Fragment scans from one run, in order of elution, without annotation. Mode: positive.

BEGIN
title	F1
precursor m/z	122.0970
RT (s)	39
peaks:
105.071 1.000
103.055 0.642
77.040 0.500
105.045 0.415
79.055 0.249
95.049 0.151
104.059 0.148
106.075 0.072
102.045 0.040
78.043 0.032
END

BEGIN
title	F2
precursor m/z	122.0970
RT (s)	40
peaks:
105.070 1.000
103.055 0.610
77.040 0.555
79.055 0.407
105.046 0.308
104.058 0.141
106.073 0.105
95.050 0.081
78.043 0.074
80.060 0.044
END

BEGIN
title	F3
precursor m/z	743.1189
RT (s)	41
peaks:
622.029 1.000
122.097 0.176
623.033 0.160
105.070 0.151
END

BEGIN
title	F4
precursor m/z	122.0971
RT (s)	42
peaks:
105.071 1.000
103.055 0.687
77.040 0.550
79.056 0.469
105.045 0.388
106.074 0.174
95.050 0.129
104.058 0.079
80.058 0.060
106.050 0.035
78.039 0.032
END

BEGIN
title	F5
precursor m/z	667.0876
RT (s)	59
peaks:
622.029 1.000
623.032 0.198
540.003 0.108
624.035 0.058
558.026 0.043
END

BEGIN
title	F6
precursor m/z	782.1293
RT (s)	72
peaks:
144.081 1.000
161.108 0.182
622.033 0.160
145.086 0.044
175.036 0.035
END

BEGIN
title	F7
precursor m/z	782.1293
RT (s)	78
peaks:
144.081 1.000
622.030 0.208
161.107 0.166
145.084 0.117
623.038 0.033
END

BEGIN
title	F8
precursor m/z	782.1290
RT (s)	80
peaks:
144.081 1.000
161.107 0.228
622.032 0.189
145.085 0.113
623.029 0.054
END

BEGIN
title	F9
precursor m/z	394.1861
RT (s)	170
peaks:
244.214 1.000
236.069 0.377
394.186 0.342
114.104 0.301
168.007 0.161
156.114 0.140
245.217 0.138
238.066 0.115
227.187 0.109
190.064 0.082
86.098 0.073
122.001 0.067
202.192 0.044
170.004 0.042
149.996 0.042
237.074 0.037
162.068 0.036
335.138 0.034
320.185 0.033
348.183 0.032
131.129 0.031
END

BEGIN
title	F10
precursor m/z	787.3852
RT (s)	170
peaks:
213.124 1.000
557.257 0.232
539.244 0.155
575.268 0.140
314.173 0.099
260.088 0.085
355.160 0.083
576.268 0.078
540.254 0.073
787.386 0.072
426.165 0.068
558.257 0.068
214.128 0.063
242.079 0.057
456.207 0.055
284.155 0.049
373.172 0.048
215.135 0.041
474.220 0.038
185.093 0.037
654.311 0.036
343.125 0.033
315.127 0.032
427.175 0.031
636.304 0.031
END

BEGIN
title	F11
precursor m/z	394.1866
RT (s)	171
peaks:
244.214 1.000
236.069 0.455
114.103 0.345
168.006 0.196
156.115 0.152
227.188 0.133
238.066 0.128
86.098 0.128
190.065 0.116
245.216 0.110
122.001 0.089
149.995 0.063
180.006 0.058
162.069 0.058
170.004 0.048
192.060 0.047
237.071 0.045
131.131 0.042
335.138 0.039
185.166 0.035
202.192 0.035
218.056 0.035
320.185 0.035
348.179 0.034
END

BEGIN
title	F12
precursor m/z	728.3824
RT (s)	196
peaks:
401.204 1.000
284.125 0.285
229.120 0.208
402.206 0.194
201.124 0.142
155.082 0.115
500.274 0.055
383.193 0.051
285.126 0.050
187.073 0.042
247.128 0.042
328.188 0.039
256.131 0.035
304.152 0.033
302.134 0.032
END

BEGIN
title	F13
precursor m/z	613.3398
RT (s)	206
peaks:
613.342 1.000
339.141 0.024
END

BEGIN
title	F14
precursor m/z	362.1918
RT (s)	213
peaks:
362.193 1.000
249.042 0.215
133.085 0.208
152.061 0.189
89.060 0.174
END

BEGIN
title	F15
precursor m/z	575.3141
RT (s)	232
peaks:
575.313 1.000
572.304 0.061
481.268 0.041
573.298 0.039
393.210 0.037
133.091 0.036
437.240 0.034
493.264 0.033
572.798 0.027
525.288 0.026
405.208 0.025
166.091 0.024
89.062 0.024
537.278 0.024
128.069 0.021
570.323 0.021
END

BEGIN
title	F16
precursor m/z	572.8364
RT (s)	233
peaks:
333.060 1.000
177.113 0.847
89.061 0.778
133.085 0.646
355.043 0.460
525.289 0.450
87.046 0.413
481.255 0.402
END

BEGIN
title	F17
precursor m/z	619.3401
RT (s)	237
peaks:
540.006 1.000
477.989 0.424
558.018 0.332
393.973 0.236
619.341 0.223
475.993 0.223
455.987 0.191
415.973 0.142
331.953 0.124
413.978 0.114
351.959 0.083
541.009 0.069
289.943 0.064
457.983 0.058
269.937 0.048
395.967 0.047
353.957 0.046
329.957 0.041
287.950 0.040
290.926 0.040
373.965 0.039
559.024 0.035
311.950 0.033
245.938 0.033
291.940 0.032
END

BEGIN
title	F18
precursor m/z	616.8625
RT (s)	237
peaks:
540.005 1.000
477.991 0.334
475.994 0.249
393.975 0.244
558.016 0.240
413.978 0.205
455.992 0.161
331.958 0.125
351.962 0.104
415.972 0.080
177.111 0.069
168.004 0.063
290.926 0.063
133.085 0.059
289.951 0.053
395.967 0.053
391.977 0.052
125.991 0.051
457.988 0.050
371.969 0.048
373.966 0.044
247.933 0.041
310.992 0.038
227.986 0.036
206.973 0.035
434.974 0.034
288.927 0.034
267.934 0.033
208.966 0.032
353.951 0.032
309.950 0.032
316.940 0.032
333.949 0.032
89.062 0.031
274.938 0.031
268.923 0.031
END

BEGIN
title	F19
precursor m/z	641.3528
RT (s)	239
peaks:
641.353 1.000
638.847 0.055
638.343 0.043
133.086 0.039
89.061 0.034
525.284 0.031
569.320 0.030
493.262 0.029
144.077 0.027
481.260 0.026
349.185 0.024
613.334 0.021
625.340 0.020
305.168 0.017
581.323 0.016
537.287 0.016
437.232 0.015
639.348 0.014
211.095 0.014
405.194 0.014
626.348 0.012
END

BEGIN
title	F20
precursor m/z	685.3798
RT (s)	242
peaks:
685.380 1.000
682.369 0.045
525.288 0.041
682.870 0.039
133.087 0.037
481.258 0.032
177.114 0.032
393.211 0.029
89.060 0.029
658.396 0.026
437.235 0.021
537.296 0.020
144.078 0.020
613.345 0.018
581.311 0.017
569.311 0.016
349.188 0.015
625.332 0.014
221.133 0.014
493.263 0.013
END

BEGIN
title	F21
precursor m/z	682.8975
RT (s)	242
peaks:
133.086 1.000
569.313 0.973
89.060 0.869
177.112 0.719
525.288 0.654
481.264 0.550
437.242 0.384
669.368 0.381
622.029 0.373
166.089 0.354
393.211 0.342
159.084 0.331
504.828 0.296
END

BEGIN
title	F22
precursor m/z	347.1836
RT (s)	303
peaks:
347.185 1.000
289.140 0.053
191.072 0.037
219.104 0.032
END

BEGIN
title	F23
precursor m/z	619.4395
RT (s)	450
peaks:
540.005 1.000
619.439 0.544
477.989 0.363
558.018 0.338
475.996 0.223
393.971 0.202
455.986 0.198
415.972 0.129
413.980 0.104
331.954 0.103
541.015 0.068
457.980 0.057
351.959 0.055
333.947 0.049
289.945 0.048
287.949 0.046
311.950 0.046
391.977 0.042
478.991 0.041
353.954 0.037
269.939 0.037
395.964 0.035
349.966 0.033
476.993 0.032
274.931 0.032
END

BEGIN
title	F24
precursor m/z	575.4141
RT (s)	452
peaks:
575.414 1.000
196.865 0.062
311.147 0.042
341.157 0.042
531.268 0.041
END

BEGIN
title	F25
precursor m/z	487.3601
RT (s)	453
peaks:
487.361 1.000
375.172 0.173
319.108 0.141
263.046 0.099
376.175 0.039
320.117 0.030
431.234 0.019
137.057 0.017
80.952 0.014
90.977 0.013
377.175 0.013
197.080 0.012
128.953 0.011
209.078 0.010
321.123 0.010
181.086 0.010
283.261 0.009
338.126 0.009
END

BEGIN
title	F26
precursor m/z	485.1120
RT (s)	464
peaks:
485.113 1.000
181.085 0.103
209.079 0.101
123.042 0.096
191.101 0.074
128.954 0.054
285.131 0.054
235.125 0.049
225.067 0.048
196.875 0.048
226.951 0.042
223.059 0.042
END

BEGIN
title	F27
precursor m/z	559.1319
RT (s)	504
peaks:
559.132 1.000
195.100 0.040
123.041 0.034
123.081 0.019
225.066 0.019
197.076 0.019
357.069 0.018
177.088 0.018
255.123 0.017
237.109 0.017
137.060 0.017
557.298 0.016
178.059 0.015
181.082 0.015
179.109 0.014
205.051 0.014
END

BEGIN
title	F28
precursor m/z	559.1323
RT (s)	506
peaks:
559.131 1.000
197.079 0.043
123.042 0.037
357.068 0.029
137.057 0.028
311.295 0.027
355.066 0.024
311.150 0.024
295.159 0.022
557.292 0.022
211.093 0.021
443.214 0.021
267.122 0.019
158.964 0.019
373.101 0.018
295.109 0.017
356.069 0.017
431.358 0.016
177.093 0.016
END

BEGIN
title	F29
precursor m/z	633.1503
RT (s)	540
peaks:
633.150 1.000
357.072 0.025
137.057 0.020
223.063 0.020
355.074 0.015
123.043 0.015
356.069 0.013
237.110 0.010
269.001 0.010
301.059 0.010
158.967 0.010
285.009 0.009
225.057 0.009
216.925 0.009
251.126 0.009
271.117 0.008
361.031 0.008
193.083 0.008
235.129 0.008
197.079 0.007
226.946 0.007
153.054 0.007
184.879 0.007
631.449 0.007
123.082 0.006
264.854 0.006
341.022 0.006
631.527 0.006
630.346 0.006
253.113 0.006
359.034 0.006
374.088 0.006
459.390 0.006
223.094 0.006
631.329 0.006
177.089 0.006
END

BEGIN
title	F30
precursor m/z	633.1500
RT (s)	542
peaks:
633.150 1.000
123.042 0.143
197.078 0.083
226.952 0.062
193.083 0.056
253.101 0.056
80.949 0.054
181.086 0.052
305.139 0.049
184.891 0.046
293.141 0.046
165.055 0.046
631.447 0.045
357.071 0.044
631.328 0.042
225.066 0.041
303.230 0.041
183.063 0.041
235.129 0.040
153.051 0.038
631.516 0.038
237.109 0.036
242.847 0.036
281.136 0.036
179.071 0.036
335.184 0.036
309.169 0.036
196.866 0.035
177.124 0.034
216.922 0.034
226.880 0.033
531.435 0.033
351.177 0.032
240.094 0.032
137.057 0.031
440.247 0.031
END

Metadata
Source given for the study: fish gut microbiome
Mass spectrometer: maXis
Sample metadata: method: maXis LC-MS/MS; material: gut microbiome culture with seaweed
Dataset: Seaweed Digestion Cultures
Accession: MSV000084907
